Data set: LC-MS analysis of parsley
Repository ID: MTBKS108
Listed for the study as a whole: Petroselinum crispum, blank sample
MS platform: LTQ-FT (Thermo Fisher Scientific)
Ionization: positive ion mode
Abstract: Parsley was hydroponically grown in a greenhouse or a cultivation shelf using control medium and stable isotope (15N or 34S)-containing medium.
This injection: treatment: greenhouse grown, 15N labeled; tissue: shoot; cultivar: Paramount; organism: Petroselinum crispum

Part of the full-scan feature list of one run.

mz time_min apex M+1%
526.211 27.66 2.3e4 -
581.602 27.66 2.2e4 -
239.058 27.73 6.5e4 9
351.087 27.77 9.8e4 16
183.086 27.77 2.5e4 -
329.159 27.77 2.4e4 14
665.177 27.80 2.4e4 -
414.197 27.87 5.3e4 19
321.094 28.04 1.1e5 11
603.225 28.04 4.3e4 26
449.214 28.04 3.2e4 22
427.126 28.19 7.7e4 14
483.093 28.19 2.8e4 -
239.058 28.22 4.1e4 -
445.137 28.22 3.9e4 19
282.155 28.22 3.4e4 12
267.144 28.25 2.8e4 -
183.086 28.25 2.2e4 -
284.170 28.29 2.8e4 -
581.647 28.46 2.2e4 -
363.165 28.53 8.6e4 17
380.191 28.53 3.9e4 21
394.170 28.60 3.0e4 19
183.086 28.60 2.2e4 -
581.638 28.60 2.2e4 -
466.191 28.76 1.1e5 19
615.241 28.76 2.9e4 28
526.229 28.79 2.3e4 -
432.207 28.83 6.0e4 12
379.157 28.83 4.4e4 17
357.175 28.83 3.7e4 16
183.086 28.86 2.2e4 -
354.212 28.90 3.3e4 25
526.233 28.90 2.3e4 -
512.233 28.93 4.0e4 17
409.110 29.07 3.3e4 -
372.186 29.10 7.3e4 18
399.186 29.14 3.7e4 15
457.191 29.17 3.6e4 25
455.152 29.17 2.6e4 23
320.134 29.24 3.5e4 12
364.196 29.34 2.6e4 24
513.245 29.34 2.4e4 -
183.086 29.34 2.4e4 11
601.210 29.37 4.8e4 22
167.083 29.37 3.1e4 -
580.280 29.37 2.3e4 28
428.176 29.44 2.4e4 21
334.149 29.55 4.0e4 12
469.168 29.65 3.0e4 15
650.076 29.68 2.3e4 -
531.256 29.72 7.1e4 29
577.225 29.75 4.3e4 30
380.191 29.75 2.6e4 17
623.267 29.75 2.4e4 39
613.955 29.75 2.3e4 -
571.287 29.75 2.2e4 27
167.083 29.78 8.9e4 12
167.083 29.78 7.5e4 14
595.272 29.78 4.6e4 27
617.256 29.78 3.2e4 32
650.067 29.78 2.8e4 -
581.642 29.78 2.8e4 -
526.248 29.78 2.7e4 -
467.152 29.78 2.7e4 25
363.165 29.78 2.3e4 -
335.110 29.82 6.5e4 15
777.157 29.82 4.3e4 34
663.298 29.82 4.2e4 35
527.225 29.82 2.8e4 33
549.243 29.85 2.9e4 25
521.235 29.85 2.2e4 -
383.168 29.88 4.0e4 -
519.220 29.88 2.4e4 -
183.086 29.88 2.3e4 -
334.149 29.95 7.1e4 12
581.620 29.95 2.3e4 -
457.191 29.95 2.2e4 -
314.181 30.02 1.1e5 11
342.212 30.02 3.5e4 12
183.086 30.02 2.4e4 7
297.154 30.06 2.8e4 11
372.186 30.12 3.7e4 17
325.131 30.16 3.3e4 13
286.131 30.16 3.1e4 11
503.192 30.16 2.4e4 20
370.171 30.33 5.3e4 15
335.133 30.33 2.3e4 -
580.226 30.33 2.3e4 27
337.185 30.43 2.3e4 16
532.223 30.50 4.8e4 23
701.359 30.50 2.6e4 37
446.223 30.54 2.7e4 19
746.380 30.57 3.7e4 36
327.165 30.57 3.0e4 10
403.136 30.60 3.7e4 20
418.174 30.64 4.3e4 16
401.147 30.64 4.2e4 -
581.619 30.64 2.3e4 -
372.223 30.67 1.0e5 -
